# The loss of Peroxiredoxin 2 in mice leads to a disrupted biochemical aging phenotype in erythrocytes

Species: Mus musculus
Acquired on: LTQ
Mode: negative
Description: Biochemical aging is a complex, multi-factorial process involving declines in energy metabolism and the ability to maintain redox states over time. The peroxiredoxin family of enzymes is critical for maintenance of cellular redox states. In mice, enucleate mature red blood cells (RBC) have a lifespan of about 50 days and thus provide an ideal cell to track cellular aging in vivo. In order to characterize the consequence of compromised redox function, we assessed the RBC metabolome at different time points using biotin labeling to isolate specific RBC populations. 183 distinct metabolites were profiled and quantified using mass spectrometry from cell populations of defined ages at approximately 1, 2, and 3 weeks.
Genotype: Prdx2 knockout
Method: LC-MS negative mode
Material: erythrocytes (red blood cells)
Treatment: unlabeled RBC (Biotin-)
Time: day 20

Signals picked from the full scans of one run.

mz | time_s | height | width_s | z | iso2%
510.9 | 330 | 5.3e5 | 1 | 1 | -
534.7 | 330 | 2.1e5 | 2 | 1 | -
301.1 | 330 | 9.2e4 | 2 | 1 | -
106.0 | 330 | 3.5e4 | 1 | - | -
468.8 | 330 | 1.7e4 | 2 | - | -
598.1 | 330 | 1.7e4 | 3 | 1 | -
534.3 | 330 | 5.3e4 | 3 | - | -
460.7 | 330 | 2.5e4 | 6 | - | -
232.3 | 330 | 8.4e4 | 2 | 1 | 13
439.3 | 330 | 3.4e4 | 2 | - | -
759.6 | 330 | 3.3e4 | 14 | - | -
440.3 | 330 | 2.0e4 | 3 | - | -
423.2 | 330 | 1.8e4 | 2 | - | -
243.3 | 330 | 1.4e4 | 3 | - | -
836.3 | 331 | 1.5e4 | 5 | - | -
281.3 | 331 | 3.8e6 | 2 | 1 | 3
562.8 | 331 | 1.1e5 | 1 | 1 | 9
326.9 | 331 | 6.6e4 | 2 | - | -
462.3 | 331 | 3.2e4 | 3 | - | -
477.5 | 331 | 2.2e4 | 6 | - | -
422.6 | 331 | 1.7e4 | 3 | - | -
795.2 | 331 | 1.6e4 | 7 | - | -
403.4 | 331 | 6.7e4 | 16 | 1 | -
297.4 | 331 | 5.6e4 | 3 | 1 | -
810.3 | 331 | 1.6e4 | 7 | - | -
627.1 | 331 | 1.4e4 | 1 | 1 | -
351.3 | 332 | 1.9e5 | 3 | 1 | -
461.3 | 332 | 6.4e4 | 5 | - | -
359.2 | 332 | 3.8e4 | 3 | 1 | -
717.5 | 332 | 3.1e4 | 9 | 1 | -
405.4 | 332 | 2.1e4 | 8 | - | -
459.4 | 332 | 2.0e4 | 3 | - | -
331.3 | 332 | 4.8e5 | 1 | 1 | 6
269.3 | 332 | 3.5e5 | 2 | 1 | -
445.4 | 332 | 1.2e5 | 15 | - | -
246.3 | 332 | 3.8e4 | 3 | - | -
299.4 | 333 | 2.0e4 | 4 | - | -
302.5 | 333 | 4.9e5 | 1 | 1 | 2
301.6 | 333 | 1.1e5 | 1 | - | -
248.2 | 333 | 3.0e5 | 1 | 1 | 3
345.3 | 333 | 2.2e5 | 16 | - | -
446.4 | 333 | 5.1e4 | 14 | - | -
874.6 | 333 | 3.2e4 | 11 | - | -
307.3 | 334 | 1.7e5 | 2 | 1 | -
406.4 | 334 | 2.6e4 | 5 | - | -
205.2 | 334 | 7.1e5 | 1 | 1 | 2
524.3 | 334 | 7.1e4 | 2 | 1 | -
834.3 | 334 | 4.9e4 | 6 | - | -
339.3 | 334 | 3.6e4 | 2 | 1 | -
517.5 | 334 | 2.3e4 | 8 | - | -
559.5 | 335 | 2.7e4 | 12 | - | -
172.4 | 335 | 2.4e4 | 7 | - | -
648.7 | 335 | 1.6e4 | 8 | - | -
847.6 | 335 | 1.6e4 | 6 | - | -
500.3 | 335 | 2.0e5 | 2 | 1 | -
808.0 | 335 | 5.7e4 | 7 | 1 | 18
855.5 | 335 | 4.0e4 | 3 | - | -
314.5 | 335 | 3.2e4 | 2 | - | -
646.6 | 335 | 2.1e4 | 8 | 1 | -
662.7 | 335 | 1.6e4 | 5 | - | -
295.4 | 336 | 2.1e4 | 3 | - | -
105.9 | 336 | 1.8e4 | 3 | - | -
773.3 | 336 | 1.5e4 | 4 | - | -
833.8 | 336 | 8.3e4 | 3 | 1 | 26
794.1 | 336 | 3.6e4 | 7 | - | -
875.6 | 336 | 2.0e4 | 9 | - | -
790.5 | 336 | 1.7e4 | 7 | 1 | -
477.4 | 336 | 1.7e4 | 4 | - | -
357.4 | 336 | 1.5e4 | 2 | - | -
844.2 | 336 | 1.5e4 | 17 | - | -
311.4 | 337 | 3.0e4 | 2 | 1 | -
664.3 | 337 | 3.8e4 | 2 | 1 | -
415.6 | 337 | 2.2e4 | 2 | - | -
408.3 | 337 | 2.0e4 | 3 | - | -
722.6 | 337 | 1.9e4 | 2 | 1 | -
318.6 | 337 | 2.7e7 | 2 | 1 | 2
364.3 | 337 | 3.9e5 | 2 | 1 | 9
378.4 | 337 | 5.7e4 | 3 | - | -
532.2 | 337 | 4.0e4 | 3 | - | -
533.2 | 337 | 2.9e4 | 1 | - | -
764.4 | 337 | 2.7e4 | 2 | 1 | -
531.6 | 337 | 2.3e4 | 4 | - | -
441.5 | 337 | 1.8e4 | 2 | - | -
651.7 | 337 | 1.7e4 | 2 | 1 | -
742.0 | 337 | 1.6e4 | 3 | - | -
422.6 | 337 | 1.6e4 | 3 | - | -
631.0 | 337 | 1.5e4 | 2 | - | -
610.7 | 337 | 1.4e4 | 3 | - | -
317.8 | 338 | 8.5e6 | 2 | - | -
637.4 | 338 | 7.1e6 | 2 | 1 | 7
636.4 | 338 | 3.1e6 | 2 | - | -
316.9 | 338 | 1.1e6 | 2 | - | -
635.5 | 338 | 7.8e5 | 3 | - | -
634.4 | 338 | 2.1e5 | 2 | - | -
500.3 | 338 | 1.5e5 | 2 | 1 | -
660.0 | 338 | 3.9e4 | 2 | - | -
172.2 | 338 | 3.0e4 | 4 | - | -
402.4 | 338 | 2.9e4 | 4 | - | -
663.9 | 338 | 2.5e4 | 4 | 1 | -
573.3 | 338 | 2.3e4 | 2 | 1 | -
354.5 | 338 | 2.0e4 | 2 | - | -
572.4 | 338 | 2.0e4 | 2 | - | -
411.3 | 338 | 1.7e4 | 2 | - | -
400.6 | 338 | 1.5e4 | 2 | - | -
363.3 | 338 | 1.4e5 | 2 | - | -
379.4 | 338 | 7.9e4 | 2 | 1 | -
314.5 | 338 | 3.7e4 | 3 | - | -
416.3 | 338 | 3.4e4 | 3 | - | -
362.4 | 338 | 2.5e4 | 1 | - | -
526.3 | 338 | 2.1e4 | 2 | - | -
859.2 | 338 | 2.1e4 | 10 | - | -
407.4 | 338 | 2.1e4 | 8 | - | -
337.3 | 338 | 1.5e4 | 2 | - | -
820.1 | 338 | 3.2e4 | 8 | - | -
650.4 | 338 | 2.6e4 | 2 | - | -
602.3 | 339 | 2.2e5 | 2 | 1 | 13
113.1 | 339 | 2.6e4 | 33 | - | -
469.1 | 339 | 1.8e4 | 2 | - | -
862.0 | 339 | 1.7e4 | 6 | - | -
601.9 | 339 | 2.3e5 | 2 | - | -
835.5 | 339 | 3.2e4 | 4 | 1 | -
476.4 | 339 | 2.0e4 | 2 | - | -
283.3 | 340 | 6.4e6 | 2 | 1 | 2
567.0 | 340 | 3.5e5 | 1 | 1 | 5
329.0 | 340 | 8.5e4 | 2 | - | -
857.1 | 340 | 6.4e4 | 9 | - | -
392.5 | 340 | 1.5e4 | 6 | - | -
502.3 | 340 | 1.5e4 | 1 | - | -
876.6 | 341 | 1.5e4 | 14 | 1 | 28
808.0 | 341 | 5.2e4 | 8 | 1 | -
526.3 | 341 | 2.3e4 | 2 | - | -
349.4 | 341 | 1.6e4 | 2 | - | -
795.1 | 341 | 1.5e4 | 8 | - | -
842.1 | 341 | 6.7e4 | 8 | - | -
359.4 | 341 | 1.5e4 | 4 | - | -
309.3 | 342 | 1.2e5 | 2 | 1 | -
834.5 | 342 | 6.5e4 | 9 | 1 | -
496.7 | 342 | 6.5e4 | 2 | 1 | 7
453.3 | 342 | 2.8e4 | 2 | 1 | 11
527.5 | 342 | 2.3e4 | 2 | - | -
514.7 | 342 | 2.2e4 | 3 | 1 | -
452.3 | 342 | 1.8e4 | 2 | - | -
821.1 | 342 | 1.6e4 | 6 | - | -
856.0 | 342 | 9.9e4 | 14 | - | -
277.2 | 342 | 2.8e4 | 46 | - | -
528.3 | 342 | 2.7e4 | 2 | - | -
858.0 | 342 | 2.5e4 | 14 | - | -
469.2 | 342 | 2.3e4 | 2 | 1 | -
843.2 | 343 | 2.9e4 | 10 | - | -
172.4 | 343 | 3.7e4 | 17 | - | -
219.2 | 343 | 1.9e5 | 3 | 1 | 4
760.6 | 343 | 2.9e4 | 38 | - | -
355.2 | 344 | 3.1e4 | 2 | 1 | -
776.4 | 344 | 2.3e4 | 6 | - | -
627.3 | 344 | 1.4e4 | 7 | - | -
331.3 | 344 | 1.2e5 | 32 | - | -
229.2 | 344 | 1.4e4 | 6 | - | -
618.0 | 345 | 5.4e4 | 2 | - | -
478.3 | 345 | 3.9e4 | 2 | 1 | -
334.6 | 345 | 3.6e4 | 2 | - | -
605.1 | 345 | 1.5e4 | 2 | - | -
528.3 | 345 | 4.7e4 | 2 | 1 | 11
517.5 | 345 | 2.6e4 | 38 | - | -
293.2 | 345 | 2.2e4 | 3 | - | -
339.4 | 345 | 2.0e4 | 4 | - | -
604.5 | 345 | 1.8e4 | 4 | - | -
872.9 | 345 | 1.5e4 | 2 | - | -
594.0 | 346 | 9.0e4 | 2 | 1 | -
580.1 | 346 | 6.4e4 | 2 | 1 | 10
763.1 | 346 | 3.4e4 | 11 | - | -
452.3 | 346 | 3.3e4 | 2 | - | -
335.5 | 346 | 1.6e4 | 3 | 1 | -
779.1 | 346 | 1.5e4 | 5 | - | -
443.2 | 346 | 1.9e4 | 4 | 1 | -
245.3 | 347 | 4.4e4 | 2 | 1 | -
297.3 | 347 | 3.5e4 | 3 | 1 | -
404.4 | 347 | 3.0e4 | 38 | - | -
445.4 | 347 | 1.2e5 | 39 | - | -
777.0 | 347 | 5.6e4 | 8 | - | -
329.3 | 347 | 1.8e4 | 3 | - | -
773.6 | 347 | 1.7e4 | 8 | - | -
740.5 | 347 | 1.6e4 | 7 | - | -
346.4 | 348 | 7.1e4 | 38 | - | -
332.4 | 348 | 3.4e4 | 32 | - | -
299.3 | 348 | 1.7e4 | 4 | - | -
518.5 | 348 | 1.4e4 | 34 | - | -
786.4 | 348 | 2.9e4 | 7 | 1 | -
738.4 | 348 | 2.9e4 | 8 | 1 | -
618.0 | 348 | 5.2e4 | 2 | - | -
185.1 | 348 | 3.2e4 | 66 | - | -
604.1 | 348 | 2.7e4 | 2 | 1 | -
646.6 | 348 | 2.5e4 | 31 | - | -
774.7 | 348 | 1.7e4 | 12 | 1 | -
478.3 | 349 | 8.6e4 | 2 | 1 | 9
875.6 | 349 | 2.9e4 | 39 | - | -
855.5 | 349 | 2.6e4 | 4 | - | -
710.9 | 349 | 2.4e4 | 2 | 1 | -
347.4 | 349 | 2.2e4 | 37 | - | -
506.4 | 349 | 1.5e4 | 5 | - | -
649.7 | 349 | 1.5e4 | 9 | - | -
